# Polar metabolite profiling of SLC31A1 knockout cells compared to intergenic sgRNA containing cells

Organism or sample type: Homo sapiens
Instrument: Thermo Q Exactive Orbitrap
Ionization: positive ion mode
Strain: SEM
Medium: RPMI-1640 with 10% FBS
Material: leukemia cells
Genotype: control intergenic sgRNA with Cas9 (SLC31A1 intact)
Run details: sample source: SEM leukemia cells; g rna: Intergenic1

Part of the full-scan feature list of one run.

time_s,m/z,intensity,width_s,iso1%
1083,817.719,4.2e5,7,-
1083,709.782,3.9e5,16,-
1083,464.856,3.7e5,16,-
1083,740.782,3.6e5,13,-
1083,248.931,3.3e5,14,-
1083,624.330,3.2e5,14,-
1083,157.083,3.1e5,24,-
1083,728.320,2.9e5,14,-
1083,380.849,2.9e5,15,-
1083,732.252,2.9e5,15,-
1083,793.763,2.6e5,22,-
1083,823.294,2.5e5,11,107
1083,708.311,2.3e5,17,-
1083,918.266,2.3e5,16,-
1083,298.922,2.2e5,14,-
1084,212.936,2.2e6,23,-
1084,526.883,2.1e6,20,6
1084,884.792,1.9e6,17,15
1084,720.773,1.7e6,15,13
1084,665.819,1.4e6,13,-
1084,678.767,1.2e6,13,-
1084,623.828,1.1e6,15,-
1084,742.756,1.1e6,15,-
1084,696.818,1.1e6,14,-
1084,625.785,1.0e6,17,-
1084,990.757,9.9e5,15,-
1084,707.809,9.6e5,14,-
1084,749.800,9.6e5,13,-
1084,382.878,9.5e5,15,-
1084,727.819,9.2e5,13,-
1084,643.837,9.2e5,16,-
1084,769.809,8.9e5,16,-
1084,875.773,7.8e5,13,-
1084,791.792,7.7e5,15,-
1084,645.810,7.5e5,10,-
1084,603.820,6.7e5,16,-
1084,729.791,6.3e5,14,-
1084,950.736,5.9e5,16,-
1084,802.781,5.8e5,10,-
1084,758.818,5.5e5,15,-
1084,886.763,5.3e5,16,-
1084,667.792,5.3e5,11,-
1084,813.773,4.9e5,13,-
1084,771.782,4.6e5,7,-
1084,897.755,4.1e5,14,-
1084,213.146,4.1e5,21,-
1084,932.701,4.1e5,17,-
1084,855.764,4.0e5,13,-
1084,792.293,3.3e5,10,-
1084,677.309,2.9e5,10,-
1084,542.322,2.5e5,13,-
1084,865.284,2.3e5,10,-
1084,770.311,2.3e5,17,-
1085,804.757,1.5e6,14,14
1085,213.110,1.4e6,24,9
1085,581.837,1.3e6,11,-
1085,601.846,8.8e5,8,-
1085,780.801,8.5e5,15,-
1085,811.801,8.2e5,16,-
1085,610.864,8.0e5,22,-
1085,948.764,6.1e5,16,-
1085,497.856,4.8e5,11,-
1085,866.756,4.7e5,15,-
1085,854.292,3.6e5,8,-
1085,926.783,3.4e5,16,-
1085,949.265,2.9e5,16,-
1085,837.716,2.8e5,20,-
1085,102.974,2.5e5,16,-
1085,938.275,2.3e5,14,-
1085,815.745,2.3e5,14,-
1086,764.736,2.0e6,16,12
1086,128.947,1.6e6,21,-
1086,605.791,1.4e6,15,-
1086,398.884,1.1e6,20,-
1086,612.837,9.9e5,15,-
1086,833.783,8.9e5,15,-
1086,550.838,8.4e5,15,-
1086,634.818,8.3e5,16,-
1086,853.791,8.2e5,13,-
1086,539.847,7.8e5,16,-
1086,917.765,7.3e5,13,-
1086,895.783,6.6e5,15,-
1086,937.775,5.6e5,14,-
1086,677.812,4.8e5,9,-
1086,842.799,4.4e5,11,-
1086,274.935,4.2e5,21,-
1086,413.859,3.9e5,13,-
1086,686.329,3.5e5,11,-
1086,626.289,3.3e5,9,-
1086,969.776,2.7e5,17,-
1086,812.303,2.6e5,11,-
1086,582.340,2.5e5,8,-
1086,644.339,2.3e5,16,-
1086,739.312,2.3e5,11,-
1087,128.914,1.8e6,21,-
1087,760.791,1.6e6,17,-
1087,128.991,1.3e6,23,-
1087,928.757,1.2e6,16,-
1087,711.755,1.2e6,15,-
1087,844.773,1.1e6,15,-
1087,694.845,9.9e5,18,-
1087,466.841,9.0e5,15,-
1087,731.751,8.9e5,17,-
1087,826.738,8.6e5,16,-
1087,784.733,8.3e5,9,-
1087,656.801,7.3e5,13,-
1087,128.944,7.0e5,16,-
1087,128.964,4.7e5,14,-
1087,946.791,4.5e5,14,-
1087,571.849,4.3e5,16,49
1087,862.809,4.1e5,17,-
1087,170.950,4.1e5,23,-
1087,209.973,3.8e5,22,-
1087,358.918,3.8e5,21,-
1087,509.849,3.5e5,21,49
1087,549.868,3.2e5,10,-
1087,659.275,3.0e5,15,-
1087,660.777,2.7e5,15,-
1087,781.301,2.7e5,22,-
1087,876.274,2.2e5,7,-
1088,212.033,1.7e6,25,-
1088,685.827,1.1e6,14,-
1088,128.913,9.7e5,10,-
1088,541.819,9.6e5,15,-
1088,864.782,7.0e5,16,-
1088,674.836,5.4e5,18,-
1088,319.903,5.3e5,18,-
1088,128.942,4.4e5,16,-
1088,128.966,4.3e5,11,-
1088,84.963,4.0e5,10,-
1088,762.762,3.4e5,9,-
1088,275.028,2.9e5,8,-
1088,824.763,2.9e5,16,-
1088,638.795,2.4e5,14,-
1088,604.321,2.3e5,8,-
1088,488.869,2.2e5,18,-
1089,128.949,2.2e6,8,-
1089,687.800,6.2e5,11,-
1089,583.810,4.5e5,14,-
1089,910.720,4.1e5,14,-
1089,528.854,3.6e5,14,-
1089,477.846,3.2e5,17,-
1089,531.832,2.8e5,20,-
1089,835.755,2.6e5,11,-
1091,128.994,1.2e6,7,-
1092,105.042,2.3e5,28,-
1093,252.025,2.8e5,26,-
1093,128.938,2.7e5,9,-
1099,130.958,1.3e6,6,-
1099,180.964,4.7e5,38,-
1099,128.916,4.7e5,5,-
1100,140.972,4.7e5,42,-
1101,502.812,3.5e5,13,-
1102,356.855,1.4e6,12,4
1102,396.848,9.2e5,13,-
1102,418.856,3.0e5,11,-
1102,146.980,2.6e5,115,-
1103,160.901,1.8e6,4,-
1103,72.081,6.3e5,27,8
1103,462.820,5.8e5,11,-
1103,334.874,4.1e5,12,-
1103,568.784,3.1e5,11,-
1103,440.838,2.5e5,11,-
1106,184.920,1.7e6,12,-
1106,268.902,2.8e5,12,-
1106,224.912,2.6e5,12,-
1106,136.062,2.5e5,232,-
1107,162.899,1.1e6,6,-
1107,478.794,3.0e5,8,-
1108,94.930,1.4e6,6,-
1108,372.829,5.6e5,12,-
1108,412.822,4.1e5,10,-
1109,306.858,1.2e6,13,-
1110,78.956,2.2e6,19,-
1110,266.865,1.7e6,13,3
1110,152.047,1.1e6,25,-
1110,200.894,8.1e5,17,-
1110,388.803,3.2e5,28,-
1110,428.796,2.8e5,29,-
1110,158.154,2.2e5,116,-
1112,322.832,6.3e5,24,-
1113,284.837,2.4e5,18,-
1114,282.839,1.0e6,18,-
1114,96.928,4.2e5,16,-
1114,251.054,3.3e5,45,-
1114,404.777,2.2e5,21,-
1115,216.868,3.4e5,13,-
1115,338.805,3.4e5,19,-
1115,332.162,3.2e5,44,-
1116,298.813,4.2e5,14,-
1119,243.980,4.1e5,24,-
1119,252.049,3.7e5,41,9
1119,277.095,2.5e5,32,18
1135,152.047,1.2e6,16,-
1135,146.165,1.1e6,16,-
1136,290.884,6.2e5,27,-
1138,356.855,3.2e5,25,-
1138,396.848,2.4e5,25,-
1143,228.196,2.2e5,99,-
1144,146.165,1.4e6,62,-
1144,172.133,9.7e5,53,-
1144,234.918,8.1e5,28,-
1144,72.081,7.2e5,94,-
1144,274.910,6.8e5,23,-
1144,168.946,5.5e5,11,-
1144,160.181,2.2e5,104,-
1151,152.047,1.3e6,42,-
1151,154.044,4.4e5,106,-
1151,340.881,3.3e5,20,-
1151,129.139,2.6e5,112,-
1165,172.133,1.0e6,26,-
1173,128.953,1.8e6,28,-
1173,241.154,2.6e5,87,-
1181,155.107,2.4e5,103,-
1184,152.047,1.1e6,9,7
1184,194.118,2.9e5,94,-
1184,119.040,2.3e5,71,-
1186,296.926,2.3e5,54,-
1187,102.055,3.6e5,65,-
1189,180.087,4.2e5,80,-
1193,172.133,1.0e6,21,-
1193,120.066,2.4e5,61,-
1195,374.903,3.8e5,44,18
1196,152.047,1.2e6,11,-
1196,276.195,1.1e6,99,20
1196,143.040,7.8e5,81,-
1196,194.085,5.9e5,81,-
1196,162.076,5.1e5,75,-
1196,197.017,2.3e5,50,-
1196,86.060,2.2e5,73,-
1197,190.107,3.6e5,73,10
1197,193.095,3.4e5,33,-
1197,261.121,2.8e5,42,-
